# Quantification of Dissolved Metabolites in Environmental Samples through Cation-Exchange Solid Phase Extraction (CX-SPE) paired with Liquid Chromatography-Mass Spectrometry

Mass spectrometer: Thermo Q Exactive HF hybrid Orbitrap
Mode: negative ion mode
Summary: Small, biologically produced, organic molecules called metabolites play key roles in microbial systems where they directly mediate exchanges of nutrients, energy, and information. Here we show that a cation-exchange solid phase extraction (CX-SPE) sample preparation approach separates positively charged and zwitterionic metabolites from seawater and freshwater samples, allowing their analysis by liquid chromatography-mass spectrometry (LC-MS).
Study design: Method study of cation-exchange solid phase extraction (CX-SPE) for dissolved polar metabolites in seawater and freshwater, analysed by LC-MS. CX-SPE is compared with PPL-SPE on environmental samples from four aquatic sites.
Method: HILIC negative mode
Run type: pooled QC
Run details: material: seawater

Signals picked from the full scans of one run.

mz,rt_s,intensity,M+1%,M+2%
91.029,222,1.4e6,7,-
65.013,222,1.3e6,-,-
132.056,222,1.3e6,7,6
92.024,222,1.0e6,-,-
120.056,222,8.6e5,-,-
145.051,222,8.4e5,-,-
121.051,222,7.4e5,-,-
130.040,222,6.6e5,11,-
105.045,222,6.5e5,-,-
133.051,222,6.2e5,-,-
131.036,222,5.5e5,-,-
163.062,222,5.4e5,10,-
171.067,222,5.1e5,11,-
118.040,222,5.1e5,-,-
136.051,222,4.8e5,-,-
157.051,222,4.6e5,-,-
147.067,222,4.5e5,-,-
123.056,222,4.4e5,-,-
159.067,222,4.2e5,11,-
150.067,222,4.0e5,-,-
186.078,222,3.9e5,-,-
66.009,222,3.9e5,-,-
134.035,222,3.7e5,-,-
122.035,222,3.7e5,-,-
173.986,226,2.0e6,5,4
121.051,227,8.0e5,-,-
81.045,227,5.9e5,-,-
148.051,227,5.5e5,-,-
68.013,227,5.0e5,-,-
225.982,227,4.7e5,-,-
124.051,227,3.8e5,-,-
227.997,229,6.3e6,8,4
61.987,232,2.2e6,-,-
96.976,233,7.3e5,-,-
133.051,235,5.5e5,-,-
92.024,236,6.8e5,-,-
169.976,238,1.4e6,-,-
61.987,240,2.1e6,-,-
110.975,242,4.1e5,-,-
106.040,243,1.4e7,5,-
109.040,243,1.7e6,6,-
65.013,243,1.2e6,-,-
82.040,243,1.2e6,-,-
92.024,243,8.7e5,-,-
145.051,243,8.1e5,-,-
133.051,243,6.3e5,-,-
136.051,243,6.2e5,-,-
131.036,243,5.6e5,-,-
163.062,243,5.5e5,-,-
68.013,243,4.8e5,-,-
148.051,243,4.6e5,-,-
110.035,243,4.2e5,-,-
147.067,243,4.1e5,-,-
186.078,243,4.1e5,-,-
122.035,243,3.9e5,-,-
95.024,243,3.7e5,-,-
114.019,244,2.3e6,-,-
115.026,245,4.1e6,4,-
120.056,256,7.2e5,-,-
121.051,256,7.1e5,-,-
130.040,256,5.6e5,-,-
118.040,256,4.2e5,-,-
131.036,256,4.0e5,-,-
153.019,256,3.7e5,-,-
114.935,261,6.4e5,-,-
139.006,261,4.0e5,-,-
116.928,261,3.6e5,-,-
108.996,274,7.6e5,-,-
83.024,281,2.3e6,-,-
109.040,281,2.3e6,-,-
65.013,281,1.7e6,-,-
82.040,281,1.7e6,-,-
92.024,281,1.4e6,-,-
136.051,281,7.8e5,-,-
81.045,281,6.6e5,-,-
68.013,281,6.5e5,-,-
123.056,281,6.0e5,-,-
110.035,281,6.0e5,-,-
66.009,281,5.4e5,-,-
124.051,281,5.3e5,-,-
82.029,281,4.9e5,-,-
123.067,281,4.8e5,-,-
95.024,281,4.0e5,-,-
108.056,281,3.8e5,-,-
111.055,281,3.7e5,-,-
73.028,283,3.8e5,-,-
139.006,284,4.0e5,-,-
170.997,284,3.9e5,-,-
154.947,285,3.7e5,-,-
106.040,287,1.6e7,5,1
107.035,287,2.7e6,4,-
132.056,287,1.7e6,6,6
91.029,287,1.5e6,6,-
120.056,287,1.2e6,-,-
130.040,287,9.9e5,7,3
145.051,287,9.8e5,-,-
105.045,287,8.0e5,-,-
131.036,287,8.0e5,4,19
133.051,287,7.8e5,7,16
171.067,287,7.0e5,-,-
157.051,287,6.7e5,-,-
118.040,287,6.7e5,-,-
159.067,287,5.6e5,-,-
148.051,287,5.4e5,7,-
186.078,287,5.3e5,8,-
134.035,287,5.0e5,-,-
90.009,287,4.2e5,-,-
121.051,288,9.7e5,-,-
163.062,288,5.9e5,-,-
147.067,288,5.1e5,8,-
150.067,288,4.3e5,-,-
172.958,289,8.6e5,-,-
87.044,292,4.7e5,-,-
227.997,297,9.0e5,10,-
134.046,300,1.5e6,7,-
94.029,304,1.8e6,6,-
82.040,304,1.2e6,-,-
65.013,304,1.2e6,-,-
166.018,304,3.8e5,-,-
65.013,316,1.4e6,-,-
91.029,316,1.2e6,-,-
92.024,316,8.8e5,-,-
66.009,316,5.0e5,-,-
61.001,316,3.7e5,-,-
61.978,320,7.5e5,-,-
61.001,322,4.9e5,-,-
61.978,325,1.1e6,-,-
101.023,328,1.5e6,-,-
126.904,329,1.5e6,-,-
132.056,331,8.2e5,-,-
130.040,331,6.7e5,-,-
131.036,331,6.3e5,-,-
147.067,331,4.6e5,-,-
62.013,331,4.4e5,-,-
122.035,331,4.2e5,-,-
123.056,331,4.2e5,-,-
172.062,331,3.7e5,-,-
61.978,332,1.8e6,-,-
106.040,333,1.9e7,5,-
107.035,333,2.5e6,-,-
92.024,333,1.1e6,-,-
109.040,333,1.1e6,-,-
82.040,333,1.1e6,-,-
145.051,333,1.0e6,-,-
65.013,333,1.0e6,-,-
91.029,333,9.9e5,-,-
133.051,333,8.4e5,-,-
163.062,333,6.7e5,16,-
186.078,333,5.4e5,-,-
136.051,333,5.3e5,-,-
68.013,333,4.8e5,-,-
108.019,333,4.6e5,-,-
148.051,333,4.3e5,-,-
110.035,333,4.3e5,-,-
157.051,339,4.6e5,-,-
163.062,339,4.2e5,-,-
106.040,340,1.2e7,5,-
107.035,340,1.9e6,-,-
132.056,340,7.5e5,-,-
131.036,340,7.2e5,-,-
121.051,340,7.2e5,-,-
130.040,340,7.1e5,-,-
145.051,340,7.0e5,-,-
133.051,340,6.3e5,-,-
120.056,340,6.1e5,-,-
171.067,340,4.7e5,-,-
118.040,340,4.3e5,-,-
147.067,340,4.3e5,-,-
186.078,340,4.1e5,-,-
159.067,340,3.8e5,-,-
83.024,342,2.2e6,-,-
109.040,342,8.2e5,-,-
65.013,342,7.2e5,-,-
92.024,342,7.2e5,-,-
91.029,342,7.2e5,-,-
82.040,342,7.0e5,-,-
61.001,343,4.4e5,-,-
61.996,344,1.9e6,-,-
183.037,345,4.5e5,-,-
61.962,345,3.6e5,-,-
146.965,346,5.5e6,-,-
273.077,346,3.9e6,7,5
61.962,346,4.7e5,-,-
63.991,347,7.4e6,-,-
124.983,347,1.3e6,-,-
61.997,347,1.3e6,-,-
61.978,348,1.8e6,-,-
248.894,348,1.1e6,-,-
161.913,348,5.4e5,-,-
250.892,348,5.3e5,-,-
61.987,349,7.4e8,0,-
62.984,349,3.7e6,-,-
515.175,349,4.2e5,-,-
92.024,349,4.1e5,-,-
166.018,351,1.2e6,-,-
179.087,352,4.0e6,-,-
180.094,352,5.6e5,-,-
91.029,353,8.0e5,-,-
130.040,353,5.3e5,-,-
133.051,353,3.9e5,-,-
131.036,353,3.7e5,-,-
190.002,354,5.7e5,17,-
103.039,357,6.4e5,4,-
82.040,359,5.4e5,-,-
114.935,359,4.5e5,-,-
91.029,368,7.2e5,-,-
200.002,370,1.8e6,8,4
83.024,372,2.1e6,3,-
89.023,372,1.7e6,3,-
82.040,372,9.6e5,3,7
65.013,372,8.7e5,-,-
145.051,372,7.8e5,-,-
92.024,372,6.6e5,-,-
82.029,372,4.4e5,-,-
81.045,372,4.3e5,-,-
68.013,372,4.2e5,-,-
123.056,372,4.1e5,10,-
106.040,375,8.5e6,-,-
91.029,375,9.9e5,-,-
132.056,375,8.1e5,10,6
120.056,375,5.4e5,-,-
121.051,375,4.7e5,5,-
130.040,375,4.7e5,-,-
105.045,375,4.1e5,-,-
133.051,375,4.1e5,-,-
131.036,375,3.7e5,-,-
171.067,375,3.7e5,10,-
114.935,378,3.9e5,-,-
101.023,382,1.7e7,5,1
114.935,383,3.7e5,-,-
114.935,393,3.8e5,-,-
377.143,406,4.3e5,-,-
114.935,406,3.8e5,-,-
61.987,407,3.2e6,-,-
206.047,407,5.7e5,-,-
135.031,413,4.2e5,-,-
82.040,414,5.9e5,-,-
61.001,419,4.3e5,-,-
61.987,420,5.5e6,-,-
200.002,422,4.3e7,7,4
91.029,422,9.7e5,-,-
132.056,422,9.5e5,-,-
221.984,422,5.4e5,10,-
68.013,422,4.1e5,-,-
148.051,422,3.9e5,-,-
136.051,422,3.7e5,-,-
188.004,431,4.4e5,16,-
122.975,434,3.8e5,-,-
166.054,441,2.4e7,-,-
121.051,441,5.2e5,-,-
130.040,441,4.3e5,-,-
148.051,441,4.1e5,-,-
131.036,441,3.8e5,-,-
155.009,446,1.7e6,-,-
111.019,447,1.3e6,-,-
109.040,448,1.4e6,5,-
91.029,448,8.8e5,6,-
145.051,448,7.2e5,-,-
92.024,448,6.3e5,-,-
163.062,448,4.0e5,-,-
214.018,455,3.9e5,-,-
103.039,457,2.8e6,5,-
128.035,457,1.6e6,5,-
122.975,457,4.5e5,-,-
124.991,460,1.9e6,3,4
139.006,460,5.4e5,-,-
135.944,461,4.2e5,-,-
137.024,467,4.7e5,10,-
172.991,475,5.0e6,6,4
61.987,478,2.3e6,-,-
61.987,483,2.4e6,-,-
61.987,488,2.3e6,-,-
228.034,490,8.7e5,10,4
75.008,490,6.4e5,-,-
139.965,494,1.2e6,-,-
96.959,495,9.2e5,-,-
135.944,499,3.7e5,-,-
61.987,500,2.3e6,-,-
172.958,502,2.5e6,-,-
61.987,503,2.4e6,-,-
154.947,503,1.1e6,-,-
137.035,503,7.5e5,-,-
170.997,503,6.3e5,4,-
93.045,503,4.6e5,-,-
139.006,505,4.2e5,-,-
138.022,507,4.0e5,-,-
254.883,518,1.3e6,-,-
252.885,518,1.1e6,-,-
80.916,518,2.1e7,-,-
78.918,518,1.7e7,-,-
140.919,518,2.0e6,2,104
330.862,519,5.1e5,19,108
182.825,520,5.7e5,-,-
155.001,534,1.6e6,-,-
154.947,534,1.3e6,-,-
170.997,534,5.9e5,-,-
61.987,538,2.4e6,-,-
167.997,538,8.9e5,4,7
165.981,538,6.0e5,-,-
195.051,538,4.3e5,-,-
92.024,547,5.1e5,-,-
79.956,547,3.8e5,-,-
91.029,548,8.5e5,-,-
120.056,548,6.0e5,7,6
120.959,548,5.6e5,-,-
131.036,548,5.0e5,5,19
130.040,548,4.7e5,-,-
171.067,548,4.6e5,11,-
105.045,548,4.4e5,-,-
118.040,548,4.1e5,-,-
133.051,548,4.0e5,-,-
137.986,548,1.3e7,2,4
61.001,551,4.3e5,-,-
172.958,557,3.0e6,-,-
187.109,562,6.2e5,9,-
65.013,563,4.5e5,-,-
187.097,566,4.5e5,11,-
286.913,568,9.4e5,-,-
288.910,568,4.0e5,-,-
88.003,571,6.8e5,-,-
197.808,573,4.7e5,-,-
195.811,573,3.9e5,-,-
169.834,574,4.1e5,-,-
61.987,575,3.4e6,-,-
246.058,577,2.5e6,8,34
96.969,577,1.5e6,-,-
98.966,577,6.0e5,-,-
208.935,578,4.4e6,-,-
210.932,578,1.8e6,-,-
92.927,578,1.1e6,-,-
80.964,578,9.3e5,-,-
196.065,578,8.7e5,6,-
94.924,578,8.4e5,-,-
134.894,578,7.4e5,-,-
132.867,578,4.5e5,-,-
209.934,578,4.0e5,-,-
141.066,586,8.8e5,7,-
206.047,592,4.1e5,-,-
135.029,599,1.3e6,4,-
230.013,618,1.5e6,8,5
176.994,618,4.2e5,15,-
103.039,625,5.3e5,6,-
124.007,629,6.2e5,-,-
128.032,634,1.5e6,3,5
95.975,635,9.2e5,-,-
65.013,636,6.3e5,-,-
134.035,639,4.5e5,-,-
61.987,640,2.1e7,-,-
248.974,640,1.7e7,-,-
107.035,640,3.6e6,4,-
132.056,640,1.6e6,9,-
146.965,640,1.3e6,-,-
121.051,640,1.3e6,5,-
145.051,640,9.3e5,6,4
91.029,640,8.0e5,-,-
66.009,640,7.8e5,-,-
131.036,640,7.0e5,6,20
82.040,640,6.3e5,-,-
148.051,640,6.2e5,7,-
120.056,640,5.6e5,-,-
136.051,640,5.2e5,-,-
171.067,640,5.0e5,6,-
122.035,640,4.9e5,-,-
90.009,640,4.9e5,-,-
133.051,640,4.9e5,-,-
157.051,640,4.7e5,8,-
159.067,640,4.4e5,8,-
118.040,640,4.1e5,-,-
129.019,643,1.0e6,5,-
61.987,650,2.8e6,-,-
61.987,655,3.3e6,-,-
195.051,660,1.7e6,7,-
61.987,662,2.9e6,-,-
115.003,663,1.5e6,5,-
190.991,667,6.3e5,-,-
91.029,672,9.4e5,-,-
61.987,673,2.7e6,-,-
91.029,679,7.7e5,-,-
173.957,679,5.1e5,-,-
96.976,682,8.6e5,-,-
94.980,683,2.5e7,-,-
172.958,683,5.0e6,-,-
154.947,683,2.1e6,-,-
232.925,683,7.6e5,-,-
76.969,684,3.4e6,-,-
61.987,684,2.3e6,-,-
95.979,684,1.3e6,-,-
91.029,688,7.9e5,-,-
351.042,698,1.7e6,11,2
165.019,702,3.5e6,-,-
121.029,703,1.3e6,8,-
61.001,704,4.4e5,-,-
61.987,706,2.3e6,-,-
61.001,715,3.7e5,-,-
91.029,718,7.4e5,-,-
146.045,719,3.7e5,8,-
188.056,721,5.2e5,9,5
91.029,729,7.4e5,-,-
61.987,735,1.7e6,-,-
132.029,737,4.3e5,-,-
